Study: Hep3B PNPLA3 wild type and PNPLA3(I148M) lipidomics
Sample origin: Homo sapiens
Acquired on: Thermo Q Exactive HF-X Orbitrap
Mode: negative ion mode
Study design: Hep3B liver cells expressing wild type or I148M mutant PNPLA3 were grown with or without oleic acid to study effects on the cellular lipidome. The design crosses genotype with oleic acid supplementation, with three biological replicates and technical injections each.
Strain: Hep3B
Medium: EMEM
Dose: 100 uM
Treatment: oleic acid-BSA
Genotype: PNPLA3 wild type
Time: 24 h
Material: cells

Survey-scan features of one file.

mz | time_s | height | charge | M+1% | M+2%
1016.726 | 915 | 4.7e5 | 1 | 64 | 21
796.587 | 916 | 4.7e5 | - | - | -
758.571 | 917 | 3.9e5 | 1 | 56 | 14
822.603 | 919 | 4.7e5 | 1 | 60 | 17
1466.909 | 923 | 4.1e5 | 1 | 83 | 40
817.645 | 925 | 8.2e5 | 1 | 50 | 14
778.576 | 928 | 1.2e6 | 1 | 53 | 14
1178.778 | 928 | 8.0e5 | 1 | 68 | 49
990.710 | 928 | 3.6e5 | 1 | 63 | 26
732.576 | 930 | 2.7e6 | 1 | 47 | 12
664.589 | 930 | 2.2e6 | 1 | 42 | 10
1263.830 | 930 | 9.5e5 | 1 | 72 | 32
890.640 | 931 | 9.6e5 | 1 | 57 | 26
706.561 | 934 | 1.8e6 | 1 | 44 | 10
638.573 | 934 | 1.7e6 | 1 | 42 | 9
226.978 | 934 | 6.5e5 | - | - | -
843.660 | 938 | 1.2e6 | 1 | 56 | 23
707.595 | 939 | 8.7e5 | 1 | 51 | 14
758.592 | 940 | 1.5e7 | 1 | 47 | 13
680.576 | 940 | 1.2e6 | 1 | 47 | 33
644.598 | 940 | 1.0e6 | 1 | 41 | 11
1016.725 | 940 | 6.0e5 | 1 | 67 | 19
690.604 | 941 | 1.9e7 | 1 | 49 | 13
854.673 | 943 | 4.3e6 | 1 | 53 | 16
922.660 | 943 | 7.5e5 | 1 | 55 | 18
638.573 | 943 | 2.3e6 | 1 | 44 | 11
706.560 | 943 | 2.0e6 | 1 | 42 | 10
713.620 | 943 | 9.9e5 | 1 | 53 | 12
781.608 | 944 | 7.6e5 | 1 | 55 | 14
993.650 | 944 | 7.3e5 | 1 | 60 | 19
927.669 | 944 | 5.2e5 | 1 | 21 | -
857.676 | 945 | 3.4e7 | 1 | 55 | 16
925.663 | 945 | 2.9e6 | - | - | -
797.656 | 945 | 1.2e6 | 1 | 51 | 16
725.641 | 945 | 7.8e5 | 1 | 46 | 13
797.603 | 946 | 1.1e6 | - | - | -
793.629 | 946 | 9.8e5 | 1 | 49 | 14
813.598 | 947 | 2.2e6 | 1 | 50 | 15
926.666 | 948 | 1.5e6 | - | - | -
772.586 | 949 | 3.3e6 | 1 | 49 | 13
798.603 | 950 | 3.8e6 | 1 | 46 | 14
1166.778 | 951 | 1.0e6 | 1 | 64 | 29
846.601 | 951 | 3.8e5 | 1 | 48 | -
664.589 | 952 | 6.3e6 | 1 | 48 | 12
732.576 | 952 | 4.8e6 | 1 | 44 | 12
618.582 | 952 | 4.4e5 | 1 | 42 | -
828.657 | 953 | 2.0e6 | 1 | 56 | 16
896.644 | 954 | 4.0e5 | 1 | 57 | 19
870.622 | 954 | 3.6e5 | 1 | 55 | 23
860.638 | 957 | 9.5e5 | 1 | 53 | 17
848.617 | 958 | 1.8e6 | 1 | 54 | 16
886.654 | 962 | 7.9e5 | 1 | 57 | 18
831.660 | 963 | 8.6e6 | 1 | 52 | 15
899.647 | 963 | 8.7e5 | 1 | 46 | -
778.615 | 964 | 4.2e5 | 1 | 46 | 10
637.589 | 967 | 4.9e5 | 1 | 45 | 12
844.607 | 967 | 4.1e5 | 1 | 50 | -
746.590 | 968 | 3.6e6 | 1 | 50 | 12
678.604 | 968 | 3.4e6 | 1 | 48 | 11
1383.872 | 968 | 1.3e6 | 1 | 80 | 36
705.576 | 968 | 5.7e5 | 1 | 46 | 10
854.673 | 969 | 7.5e5 | 1 | 52 | 19
822.602 | 970 | 2.4e6 | 1 | 55 | 18
1196.788 | 970 | 5.2e5 | 1 | 65 | 29
1206.809 | 973 | 4.1e5 | 1 | 72 | 27
859.687 | 979 | 2.1e6 | 1 | 42 | 11
720.576 | 979 | 7.5e5 | 1 | 52 | 15
652.589 | 979 | 7.1e5 | 1 | 45 | 10
1180.794 | 988 | 4.3e6 | 1 | 68 | 27
1248.780 | 988 | 6.1e5 | 1 | 76 | 31
746.614 | 988 | 5.3e5 | - | - | -
692.620 | 990 | 7.4e5 | 1 | 42 | 11
842.673 | 991 | 6.5e5 | 1 | 50 | 16
678.604 | 992 | 2.0e6 | 1 | 44 | 14
746.589 | 992 | 7.3e5 | 1 | 52 | 19
682.591 | 1001 | 2.3e6 | 1 | 49 | 38
709.610 | 1001 | 1.7e6 | 1 | 46 | 12
744.613 | 1001 | 6.6e5 | - | - | -
692.620 | 1002 | 3.4e7 | 1 | 48 | 12
760.607 | 1002 | 2.0e7 | 1 | 48 | 12
646.614 | 1002 | 1.7e6 | 1 | 44 | 11
676.625 | 1002 | 1.3e6 | 1 | 47 | 13
806.600 | 1002 | 6.9e5 | 1 | 73 | 26
1018.741 | 1002 | 5.3e5 | 1 | 57 | 25
845.676 | 1006 | 2.9e6 | 1 | 55 | -
1011.871 | 1006 | 6.4e5 | 1 | 73 | 25
1079.858 | 1006 | 4.8e5 | 1 | 73 | 29
847.682 | 1009 | 4.2e5 | - | - | -
650.609 | 1011 | 8.3e5 | 1 | 47 | 10
718.597 | 1011 | 5.8e5 | 1 | 49 | 11
666.604 | 1012 | 7.9e6 | 1 | 46 | 10
734.592 | 1012 | 6.4e6 | 1 | 44 | 11
656.576 | 1012 | 1.0e6 | 1 | 38 | 29
683.594 | 1012 | 6.9e5 | 1 | 47 | 11
620.598 | 1012 | 4.9e5 | 1 | 46 | -
718.636 | 1013 | 3.6e5 | 1 | 63 | 18
786.625 | 1014 | 3.7e5 | 1 | 46 | 15
826.634 | 1018 | 1.6e6 | 1 | 54 | 15
856.689 | 1024 | 3.4e6 | 1 | 53 | -
924.676 | 1024 | 7.1e5 | 1 | 60 | 20
746.613 | 1025 | 5.4e5 | 1 | 32 | -
692.620 | 1026 | 1.1e7 | 1 | 48 | 14
760.608 | 1026 | 9.2e6 | 1 | 48 | 14
646.614 | 1026 | 5.5e5 | 1 | 43 | 14
806.597 | 1026 | 4.6e5 | 1 | 65 | 20
682.591 | 1027 | 1.3e6 | 1 | 47 | 33
709.610 | 1027 | 1.1e6 | 1 | 46 | 11
885.707 | 1027 | 8.9e5 | 1 | 53 | 18
800.618 | 1028 | 1.0e6 | 1 | 48 | 14
706.636 | 1033 | 4.0e5 | 1 | 56 | 11
850.633 | 1037 | 1.5e6 | 1 | 56 | 17
1011.871 | 1040 | 1.3e6 | 1 | 70 | 23
1079.858 | 1040 | 8.9e5 | 1 | 72 | 26
799.668 | 1040 | 4.9e5 | 1 | 43 | -
914.686 | 1040 | 4.0e5 | - | - | -
859.691 | 1041 | 1.1e7 | 1 | 55 | 16
927.679 | 1041 | 1.1e6 | 1 | 57 | 18
800.618 | 1041 | 6.4e5 | 1 | 51 | 14
995.666 | 1041 | 3.7e5 | 1 | 55 | 20
680.620 | 1045 | 3.4e6 | 1 | 47 | 12
748.607 | 1045 | 2.6e6 | 1 | 48 | 14
1310.121 | 1049 | 3.8e5 | 1 | 91 | 41
678.641 | 1054 | 4.9e5 | 1 | 54 | 13
720.651 | 1061 | 1.1e6 | 1 | 53 | 12
788.639 | 1061 | 9.3e5 | 1 | 50 | 17
1037.779 | 1070 | 1.1e6 | 1 | 67 | 24
694.636 | 1073 | 1.8e7 | 1 | 48 | 13
762.623 | 1073 | 1.0e7 | 1 | 50 | 13
684.607 | 1073 | 1.8e6 | 1 | 42 | 36
678.641 | 1073 | 1.3e6 | 1 | 44 | 13
711.626 | 1073 | 1.1e6 | 1 | 43 | 10
648.630 | 1073 | 9.4e5 | 1 | 43 | 7
808.613 | 1073 | 6.2e5 | 1 | 56 | 19
828.649 | 1084 | 1.1e6 | 1 | 50 | 15
1369.916 | 1093 | 4.5e5 | 1 | 84 | 41
1395.932 | 1099 | 1.0e6 | 1 | 84 | 42
708.651 | 1100 | 4.4e5 | 1 | 63 | 21
1421.948 | 1105 | 1.2e6 | 1 | 89 | 44
746.613 | 1110 | 6.3e5 | - | - | -
1447.963 | 1111 | 7.3e5 | 1 | 90 | 45
680.656 | 1115 | 5.1e5 | 1 | 51 | 11
1371.932 | 1119 | 4.6e5 | 1 | 79 | 38
1397.947 | 1123 | 1.6e6 | 1 | 93 | 42
1445.945 | 1128 | 5.3e5 | 1 | 78 | -
1423.963 | 1129 | 2.6e6 | 1 | 90 | 43
1449.979 | 1134 | 1.7e6 | 1 | 93 | 43
520.910 | 1144 | 3.7e5 | - | - | -
1399.963 | 1148 | 1.1e6 | 1 | 83 | 40
848.771 | 1148 | 4.4e5 | 1 | 56 | 18
1447.961 | 1150 | 4.9e5 | 1 | 98 | -
1425.979 | 1151 | 2.7e6 | 1 | 84 | 42
1451.994 | 1156 | 2.3e6 | 1 | 86 | 45
1473.976 | 1156 | 4.2e5 | 1 | 85 | -
527.466 | 1156 | 4.0e5 | - | - | -
228.905 | 1156 | 4.5e5 | - | - | -
520.910 | 1166 | 8.9e5 | 1 | 10 | 3
1401.978 | 1173 | 5.9e5 | 1 | 80 | 36
1427.994 | 1175 | 1.8e6 | 1 | 81 | 38
1454.009 | 1177 | 1.8e6 | 1 | 87 | 41
1475.992 | 1177 | 3.6e5 | 1 | 84 | 61
249.963 | 1182 | 1.8e6 | - | - | -
226.978 | 1183 | 2.0e6 | 1 | 5 | 1
271.016 | 1183 | 9.7e5 | 1 | 8 | -
310.931 | 1184 | 3.9e5 | - | - | -
248.972 | 1187 | 5.3e5 | - | - | -
384.935 | 1189 | 3.0e6 | 1 | 7 | 2
520.910 | 1189 | 2.0e6 | 1 | 9 | 3
368.961 | 1189 | 5.4e5 | - | - | -
452.922 | 1189 | 4.0e5 | 1 | 10 | -
1430.010 | 1196 | 7.4e5 | 1 | 83 | 48
1403.994 | 1196 | 4.3e5 | 1 | 91 | 42
1456.025 | 1197 | 1.2e6 | 1 | 81 | 41
248.960 | 1209 | 3.8e7 | - | - | -
901.750 | 1214 | 2.4e6 | 1 | 61 | 19
875.734 | 1214 | 9.9e5 | 1 | 64 | 21
927.766 | 1217 | 6.5e5 | 1 | 65 | 24
264.934 | 1220 | 6.6e5 | - | - | -
368.961 | 1224 | 5.8e5 | - | - | -
248.960 | 1228 | 3.8e7 | 1 | 5 | 1
384.935 | 1232 | 3.7e6 | 1 | 6 | -
520.910 | 1232 | 2.5e6 | 1 | 9 | 3
452.922 | 1232 | 4.0e5 | - | - | -
248.972 | 1237 | 6.0e5 | - | - | -
929.781 | 1241 | 5.7e6 | 1 | 64 | 22
903.766 | 1244 | 3.5e6 | 1 | 61 | 20
877.750 | 1246 | 8.6e5 | 1 | 65 | 21
264.934 | 1249 | 6.5e5 | - | - | -
248.960 | 1249 | 3.7e7 | 1 | 4 | -
310.931 | 1249 | 3.6e5 | - | - | -
329.032 | 1251 | 4.3e5 | - | - | -
248.972 | 1252 | 4.8e5 | - | - | -
452.922 | 1252 | 4.5e5 | 1 | 10 | -
384.935 | 1258 | 3.7e6 | 1 | 6 | 2
232.986 | 1258 | 5.0e5 | - | - | -
520.910 | 1259 | 2.8e6 | 1 | 10 | 3
368.961 | 1259 | 6.4e5 | - | - | -
957.812 | 1268 | 1.4e6 | 1 | 66 | 25
931.797 | 1271 | 1.0e6 | 1 | 64 | 22
905.781 | 1273 | 4.4e5 | 1 | 56 | 19
264.934 | 1274 | 6.7e5 | - | - | -
316.948 | 1275 | 1.1e6 | 1 | 6 | -
813.597 | 1288 | 3.8e5 | 1 | 53 | 16
264.934 | 1293 | 5.7e5 | 1 | 6 | 7
384.935 | 1296 | 3.9e6 | 1 | 8 | 2
520.910 | 1296 | 3.3e6 | 1 | 9 | 2
504.936 | 1296 | 4.3e5 | 1 | 11 | -
368.961 | 1297 | 6.3e5 | 1 | 10 | -
248.972 | 1298 | 5.0e5 | - | - | -
527.467 | 1298 | 3.8e5 | 1 | 38 | 12
248.960 | 1316 | 2.9e7 | 1 | 4 | 1
226.978 | 1316 | 9.8e5 | - | - | -
384.935 | 1317 | 3.7e6 | 1 | 8 | 2
520.910 | 1317 | 2.8e6 | 1 | 10 | -
368.961 | 1318 | 5.6e5 | 1 | 8 | -
271.016 | 1318 | 5.1e5 | 1 | 8 | -
329.032 | 1318 | 4.3e5 | 1 | 9 | -
228.905 | 1320 | 4.5e5 | - | - | -
797.602 | 1332 | 4.1e5 | 1 | 45 | -
248.972 | 1346 | 4.2e5 | - | - | -
725.641 | 1400 | 5.7e5 | - | - | -
729.615 | 1401 | 1.8e6 | - | - | -
202.928 | 1403 | 3.6e5 | - | - | -
730.619 | 1404 | 9.2e5 | 1 | 28 | -
745.610 | 1440 | 2.2e6 | 1 | 50 | 15
527.467 | 1441 | 4.8e5 | - | - | -
798.606 | 1456 | 3.9e5 | - | - | -
555.499 | 1464 | 3.6e5 | - | - | -
212.910 | 1488 | 4.7e5 | - | - | -
813.597 | 1489 | 1.1e6 | 1 | 51 | -
859.587 | 1492 | 3.9e5 | - | - | -
797.602 | 1494 | 7.2e5 | - | - | -
231.931 | 1500 | 9.3e5 | - | - | -
316.948 | 1502 | 2.4e6 | 1 | 5 | 2
452.923 | 1502 | 8.5e5 | 1 | 8 | 3
588.898 | 1502 | 5.1e5 | 1 | 9 | -
294.953 | 1503 | 7.6e5 | 1 | 15 | 14
310.931 | 1503 | 6.5e5 | 1 | 5 | 2
362.941 | 1503 | 5.6e5 | 1 | 18 | 12
378.918 | 1503 | 5.3e5 | 1 | 7 | -
332.922 | 1503 | 4.5e5 | - | - | -
264.934 | 1503 | 4.0e5 | - | - | -
400.909 | 1503 | 3.7e5 | - | - | -
226.966 | 1504 | 1.1e6 | 1 | 11 | 14
242.943 | 1504 | 1.1e6 | 1 | 5 | -
235.926 | 1508 | 1.9e6 | - | - | -
249.978 | 1508 | 7.1e5 | 1 | 6 | -
222.878 | 1508 | 4.5e5 | - | - | -
352.854 | 1508 | 4.3e5 | - | - | -
304.914 | 1512 | 6.6e5 | 1 | 6 | -
210.884 | 1513 | 5.6e5 | 1 | 2 | 78
